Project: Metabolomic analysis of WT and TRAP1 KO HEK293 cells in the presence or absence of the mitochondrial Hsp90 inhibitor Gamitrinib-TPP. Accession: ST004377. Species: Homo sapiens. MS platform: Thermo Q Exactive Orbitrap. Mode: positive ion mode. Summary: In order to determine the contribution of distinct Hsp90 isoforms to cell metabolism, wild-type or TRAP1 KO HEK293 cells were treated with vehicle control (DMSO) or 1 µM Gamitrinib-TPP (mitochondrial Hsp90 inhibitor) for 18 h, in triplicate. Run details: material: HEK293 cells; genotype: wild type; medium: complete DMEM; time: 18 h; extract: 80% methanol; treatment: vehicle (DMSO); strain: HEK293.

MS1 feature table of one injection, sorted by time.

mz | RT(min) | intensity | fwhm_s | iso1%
428.322 | 2.04 | 3.2e4 | 14 | -
441.208 | 2.04 | 3.2e4 | 10 | -
482.405 | 2.04 | 3.0e4 | 17 | -
688.609 | 2.04 | 2.8e4 | 11 | -
728.521 | 2.04 | 2.8e4 | 6 | -
558.348 | 2.04 | 2.5e4 | 14 | -
526.431 | 2.04 | 2.4e4 | 11 | -
822.636 | 2.04 | 2.2e4 | 9 | -
84.620 | 2.04 | 2.0e4 | 9 | -
746.568 | 2.06 | 2.3e5 | 12 | 49
704.523 | 2.06 | 1.6e5 | 12 | 49
756.554 | 2.06 | 1.6e5 | 12 | 50
310.259 | 2.06 | 1.0e5 | 11 | -
768.552 | 2.06 | 1.0e5 | 14 | -
832.585 | 2.06 | 8.5e4 | 11 | 68
904.590 | 2.06 | 7.9e4 | 14 | 49
460.269 | 2.06 | 7.4e4 | 10 | -
294.191 | 2.06 | 6.8e4 | 11 | -
744.589 | 2.06 | 6.6e4 | 14 | 36
84.508 | 2.06 | 5.3e4 | 10 | -
422.348 | 2.06 | 5.0e4 | 10 | -
427.303 | 2.06 | 5.0e4 | 9 | -
752.558 | 2.06 | 4.9e4 | 17 | -
720.553 | 2.06 | 4.4e4 | 14 | -
750.542 | 2.06 | 4.3e4 | 17 | 68
81.394 | 2.06 | 4.0e4 | 12 | -
446.253 | 2.06 | 3.9e4 | 12 | -
752.518 | 2.06 | 3.2e4 | 12 | -
468.390 | 2.06 | 3.2e4 | 12 | -
299.149 | 2.06 | 3.0e4 | 9 | -
322.223 | 2.06 | 2.9e4 | 9 | -
83.058 | 2.06 | 2.7e4 | 23 | -
518.275 | 2.06 | 2.5e4 | 11 | -
324.202 | 2.08 | 2.6e5 | 11 | 11
281.138 | 2.08 | 1.9e5 | 12 | 16
718.537 | 2.08 | 1.2e5 | 14 | 38
744.553 | 2.08 | 1.1e5 | 15 | 51
404.220 | 2.08 | 8.6e4 | 14 | 42
135.080 | 2.08 | 8.3e4 | 12 | -
718.573 | 2.08 | 7.3e4 | 12 | -
